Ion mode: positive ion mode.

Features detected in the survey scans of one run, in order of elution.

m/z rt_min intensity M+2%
436.348 16.67 4.2e1 -
660.640 16.67 3.9e1 -
385.299 16.67 3.0e1 -
675.651 16.67 2.2e1 -
518.475 16.67 1.3e1 -
688.676 16.68 3.3e1 -
587.519 16.68 2.3e1 -
734.733 16.68 1.4e1 -
719.725 16.68 1.3e1 -
730.742 16.68 1.3e1 -
113.133 16.68 1.2e1 -
621.618 16.68 3.8e1 -
591.553 16.68 3.3e1 -
563.527 16.68 3.0e1 -
487.364 16.68 2.6e1 -
639.661 16.68 2.0e1 -
484.383 16.68 1.1e1 -
678.687 16.69 2.9e1 -
359.253 16.69 1.3e1 -
562.540 16.70 3.9e1 -
556.456 16.70 1.4e1 -
538.535 16.71 4.4e1 -
560.509 16.71 3.9e1 -
510.500 16.71 2.9e1 -
586.533 16.71 2.5e1 -
663.638 16.71 2.2e1 -
668.639 16.71 2.2e1 -
582.600 16.72 4.8e1 -
551.531 16.72 3.2e1 -
146.984 16.72 3.2e1 -
536.521 16.73 3.6e1 -
559.499 16.73 2.9e1 -
547.492 16.73 2.1e1 -
521.478 16.73 1.9e1 -
665.453 16.73 1.4e1 -
554.562 16.73 3.6e1 -
546.500 16.73 2.5e1 -
534.488 16.73 2.3e1 -
673.632 16.73 2.3e1 -
712.651 16.73 2.1e1 -
494.464 16.73 1.5e1 -
335.288 16.73 1.3e1 -
489.330 16.73 1.2e1 -
527.528 16.73 1.2e1 -
358.267 16.73 1.0e1 -
590.560 16.74 4.8e1 -
652.652 16.74 4.3e1 -
630.586 16.74 4.0e1 -
637.631 16.74 3.8e1 -
623.629 16.74 3.4e1 -
614.554 16.74 3.4e1 -
124.089 16.74 1.3e1 -
544.478 16.74 1.2e1 -
505.433 16.74 1.1e1 -
605.424 16.74 1.0e1 -
217.103 16.75 2.9e1 -
643.591 16.75 2.7e1 -
523.486 16.75 2.3e1 -
684.644 16.75 2.3e1 -
640.576 16.75 2.1e1 -
506.470 16.75 1.5e1 -
641.565 16.76 2.6e1 -
637.644 16.76 2.6e1 -
661.631 16.76 2.5e1 -
655.579 16.76 2.2e1 -
519.461 16.76 2.1e1 -
457.342 16.76 1.5e1 -
341.266 16.76 1.5e1 -
372.308 16.76 1.4e1 -
143.962 16.76 1.1e1 -
576.548 16.77 4.9e1 -
646.628 16.77 4.4e1 -
702.687 16.77 2.7e1 -
708.695 16.77 1.9e1 -
719.532 16.77 1.5e1 -
497.480 16.77 1.3e1 -
582.590 16.78 4.9e1 -
595.596 16.78 4.6e1 -
313.234 16.78 3.4e1 -
647.624 16.78 3.0e1 -
129.992 16.78 1.9e1 -
517.443 16.78 1.5e1 -
674.660 16.79 4.5e1 -
401.285 16.79 3.9e1 -
540.549 16.79 3.7e1 -
436.351 16.79 2.8e1 -
719.707 16.79 1.8e1 -
557.477 16.79 1.7e1 -
512.394 16.79 1.1e1 -
601.538 16.79 3.0e1 -
629.576 16.79 2.9e1 -
575.515 16.79 2.7e1 -
803.549 16.79 1.6e1 -
371.284 16.80 2.2e1 -
657.595 16.80 2.0e1 -
698.629 16.80 1.7e1 -
616.572 16.81 4.2e1 -
548.514 16.81 3.9e1 -
676.664 16.81 3.8e1 -
406.331 16.81 3.7e1 -
607.595 16.81 3.2e1 -
522.492 16.81 3.0e1 -
539.518 16.81 2.2e1 -
507.455 16.81 1.9e1 -
499.415 16.81 1.4e1 -
136.025 16.81 1.3e1 -
542.443 16.81 1.1e1 -
605.570 16.82 4.2e1 -
638.656 16.82 3.9e1 -
583.601 16.82 2.9e1 -
694.484 16.82 1.5e1 -
170.098 16.82 1.3e1 -
444.339 16.82 1.0e1 -
582.603 16.83 4.5e1 -
624.628 16.83 4.5e1 -
733.554 16.83 2.3e1 -
147.934 16.83 1.6e1 -
550.537 16.84 4.9e1 -
524.514 16.84 3.8e1 -
540.169 16.84 3.6e1 -
574.534 16.84 3.6e1 -
557.097 16.84 3.5e1 -
552.183 16.84 3.2e1 -
519.142 16.84 3.1e1 -
546.506 16.84 2.3e1 -
708.517 16.84 2.2e1 -
103.957 16.84 2.0e1 -
564.184 16.84 1.9e1 -
112.089 16.84 1.8e1 -
526.415 16.84 1.4e1 -
543.128 16.84 4.5e1 -
443.335 16.84 2.8e1 -
564.206 16.84 1.8e1 -
597.487 16.84 1.7e1 -
566.208 16.84 1.1e1 -
656.605 16.85 3.3e1 -
341.271 16.85 2.6e1 -
535.487 16.85 2.5e1 -
494.463 16.85 2.4e1 -
605.402 16.85 2.2e1 -
273.171 16.85 2.0e1 -
541.549 16.85 1.4e1 -
516.459 16.85 1.2e1 -
581.583 16.86 4.3e1 -
534.495 16.86 3.2e1 -
702.684 16.86 2.8e1 -
217.109 16.86 2.5e1 -
506.468 16.86 2.4e1 -
394.322 16.86 1.9e1 -
507.463 16.86 1.7e1 -
625.655 16.86 1.7e1 -
625.528 16.86 1.5e1 -
650.644 16.87 4.7e1 -
621.605 16.87 4.4e1 -
631.584 16.87 3.5e1 -
129.993 16.87 2.4e1 -
529.435 16.87 1.8e1 -
927.251 16.87 1.3e1 -
617.573 16.88 3.7e1 -
540.547 16.88 3.7e1 -
651.665 16.88 2.4e1 -
504.443 16.88 2.1e1 -
111.018 16.88 1.9e1 -
327.246 16.88 1.8e1 -
538.528 16.89 4.6e1 -
630.584 16.89 3.9e1 -
401.297 16.89 3.6e1 -
661.639 16.89 3.2e1 -
586.525 16.89 3.1e1 -
587.526 16.89 2.7e1 -
484.482 16.89 2.1e1 -
533.486 16.89 2.0e1 -
658.521 16.89 1.5e1 -
624.642 16.90 4.5e1 -
553.554 16.90 4.4e1 -
577.544 16.90 4.0e1 -
591.555 16.90 4.0e1 -
615.556 16.90 3.4e1 -
589.549 16.90 3.2e1 -
560.518 16.90 2.7e1 -
728.665 16.90 2.7e1 -
630.594 16.90 4.8e1 -
672.640 16.90 4.0e1 -
688.673 16.90 3.9e1 -
665.684 16.90 3.1e1 -
445.315 16.90 2.7e1 -
599.534 16.90 2.6e1 -
679.679 16.90 2.4e1 -
545.479 16.90 2.1e1 -
707.478 16.90 2.0e1 -
663.650 16.90 2.0e1 -
527.434 16.90 1.5e1 -
556.446 16.90 1.3e1 -
662.655 16.91 4.4e1 -
593.572 16.91 4.2e1 -
567.567 16.91 3.3e1 -
575.524 16.91 3.2e1 -
512.513 16.91 2.7e1 -
629.580 16.92 2.8e1 -
561.516 16.92 2.7e1 -
641.584 16.92 2.6e1 -
669.608 16.92 2.2e1 -
494.470 16.92 1.4e1 -
694.674 16.93 4.1e1 -
562.532 16.93 3.8e1 -
385.287 16.93 2.9e1 -
313.245 16.93 2.7e1 -
527.527 16.93 1.2e1 -
674.646 16.94 4.0e1 -
401.290 16.94 3.0e1 -
551.521 16.94 2.4e1 -
570.595 16.94 2.0e1 -
523.510 16.94 1.7e1 -
567.556 16.95 3.4e1 -
617.567 16.95 3.4e1 -
659.626 16.95 3.3e1 -
629.572 16.95 3.0e1 -
705.683 16.95 2.3e1 -
495.454 16.95 1.4e1 -
147.939 16.95 9.1e0 -
645.608 16.95 3.3e1 -
556.577 16.95 2.4e1 -
642.584 16.96 3.6e1 -
602.568 16.96 3.5e1 -
647.616 16.96 3.4e1 -
445.307 16.96 2.3e1 -
508.487 16.96 2.1e1 -
273.162 16.96 1.8e1 -
742.709 16.96 1.6e1 -
619.585 16.97 4.0e1 -
957.548 16.97 3.4e1 -
399.311 16.97 3.2e1 -
626.659 16.97 2.2e1 -
496.486 16.97 2.1e1 -
555.572 16.97 2.0e1 -
112.090 16.97 2.0e1 -
729.607 16.97 1.2e1 -
610.612 16.98 4.5e1 -
650.661 16.98 4.2e1 -
642.599 16.98 3.5e1 -
557.472 16.98 1.7e1 -
664.679 16.99 3.5e1 -
261.137 16.99 1.8e1 -
170.100 16.99 1.1e1 -
226.187 17.00 4.7e1 -
193.164 17.00 3.7e1 -
341.279 17.00 3.1e1 -
303.312 17.00 2.6e1 -
211.170 17.01 2.2e1 -
103.961 17.01 2.0e1 -
665.464 17.01 1.4e1 -
732.742 17.01 1.6e1 -
105.955 17.01 1.1e1 -
697.653 17.02 4.9e1 -
616.571 17.02 4.6e1 -
508.483 17.02 2.9e1 -
975.544 17.02 1.6e1 -
112.086 17.02 1.3e1 -
652.677 17.03 4.1e1 -
601.534 17.03 3.2e1 -
563.537 17.03 2.8e1 -
599.528 17.03 2.5e1 -
639.659 17.03 1.8e1 -
575.388 17.03 1.6e1 -
497.487 17.03 1.6e1 -
619.605 17.04 4.8e1 -
633.610 17.04 4.0e1 -
522.502 17.04 4.0e1 -
591.560 17.04 3.9e1 -
603.565 17.04 3.6e1 -
393.301 17.04 2.6e1 -
511.507 17.04 2.2e1 -
853.457 17.04 2.1e1 -
182.194 17.05 4.9e1 -
702.675 17.05 3.5e1 -
696.656 17.05 3.5e1 -
575.535 17.05 3.0e1 -
445.318 17.05 2.7e1 -
685.633 17.05 2.4e1 -
543.454 17.05 1.8e1 -
790.625 17.05 1.6e1 -
710.678 17.06 3.4e1 -
583.599 17.06 3.1e1 -
691.699 17.06 2.6e1 -
702.532 17.06 1.7e1 -
567.558 17.06 4.4e1 -
217.107 17.06 3.3e1 -
893.486 17.06 3.3e1 -
584.603 17.06 2.5e1 -
668.618 17.06 2.5e1 -
619.450 17.06 2.2e1 -
484.382 17.06 2.2e1 -
518.466 17.06 2.0e1 -
543.467 17.06 1.7e1 -
124.089 17.06 1.4e1 -
505.462 17.06 1.2e1 -
524.515 17.07 4.3e1 -
656.597 17.07 4.2e1 -
399.313 17.07 3.9e1 -
600.531 17.07 3.9e1 -
628.561 17.07 3.4e1 -
494.463 17.07 2.8e1 -
656.611 17.08 5.0e1 -
548.517 17.08 4.8e1 -
690.681 17.08 4.7e1 -
688.662 17.08 4.5e1 -
560.521 17.08 3.8e1 -
683.626 17.08 3.7e1 -
670.616 17.08 3.4e1 -
572.514 17.08 3.4e1 -
625.642 17.08 3.3e1 -
537.511 17.08 3.2e1 -
532.481 17.08 3.0e1 -
146.986 17.09 4.8e1 -
526.534 17.09 3.9e1 -
617.581 17.09 3.8e1 -
545.472 17.09 2.4e1 -
724.679 17.09 2.4e1 -
747.543 17.09 1.9e1 -
517.438 17.09 1.8e1 -
173.077 17.09 9.1e0 -
706.716 17.10 4.1e1 -
599.520 17.10 3.8e1 -
718.700 17.10 3.8e1 -
510.499 17.10 3.8e1 -
443.338 17.10 3.7e1 -
716.693 17.10 3.5e1 -
102.129 17.10 3.4e1 -
441.291 17.10 3.1e1 -
675.655 17.10 3.1e1 -
698.655 17.10 3.0e1 -
535.495 17.10 2.7e1 -
541.548 17.10 2.7e1 -
685.624 17.10 2.1e1 -
466.438 17.10 1.8e1 -
402.295 17.10 1.3e1 -
577.550 17.11 4.8e1 -
588.546 17.11 4.6e1 -
614.558 17.11 4.6e1 -
631.586 17.11 4.5e1 -
534.498 17.11 4.2e1 -
561.512 17.11 3.1e1 -
519.462 17.11 3.0e1 -
112.090 17.11 2.7e1 -
677.472 17.11 1.4e1 -
401.286 17.12 4.7e1 -
413.270 17.12 4.6e1 -
628.587 17.12 4.5e1 -
520.478 17.12 3.3e1 -
583.586 17.12 2.9e1 -
511.499 17.12 2.4e1 -
484.480 17.12 2.2e1 -
368.393 17.12 2.1e1 -
611.530 17.12 2.1e1 -
540.543 17.12 5.0e1 -
567.565 17.12 4.9e1 -
696.666 17.12 3.5e1 -
547.500 17.12 3.1e1 -
570.590 17.12 2.7e1 -
506.465 17.12 2.6e1 -
493.441 17.12 1.8e1 -
563.523 17.13 4.2e1 -
629.563 17.13 3.9e1 -
625.543 17.13 2.6e1 -
509.489 17.13 1.6e1 -
470.466 17.13 1.3e1 -
643.602 17.14 3.3e1 -
304.980 17.14 1.7e1 -
735.538 17.14 1.5e1 -
485.385 17.14 1.2e1 -
445.320 17.15 3.6e1 -
273.174 17.15 2.7e1 -
454.398 17.15 2.5e1 -
647.626 17.16 3.7e1 -
611.639 17.16 3.3e1 -
569.583 17.16 3.1e1 -
313.244 17.16 2.8e1 -
498.498 17.16 2.6e1 -
571.494 17.16 2.6e1 -
103.959 17.16 2.2e1 -
508.482 17.17 2.6e1 -
521.480 17.17 2.6e1 -
707.505 17.17 2.6e1 -
774.560 17.17 2.3e1 -
1347.907 17.17 1.9e1 -
683.634 17.17 1.9e1 -
215.132 17.17 1.5e1 -
581.582 17.17 4.9e1 -
688.677 17.17 4.0e1 -
385.296 17.17 3.7e1 -
599.527 17.17 3.1e1 -
686.650 17.17 3.0e1 -
767.556 17.17 2.7e1 -
420.320 17.17 2.5e1 -
429.330 17.17 2.2e1 -
442.308 17.17 1.5e1 -
572.518 17.18 3.2e1 -
712.670 17.18 2.8e1 -
570.467 17.18 2.8e1 -
415.303 17.18 2.3e1 -
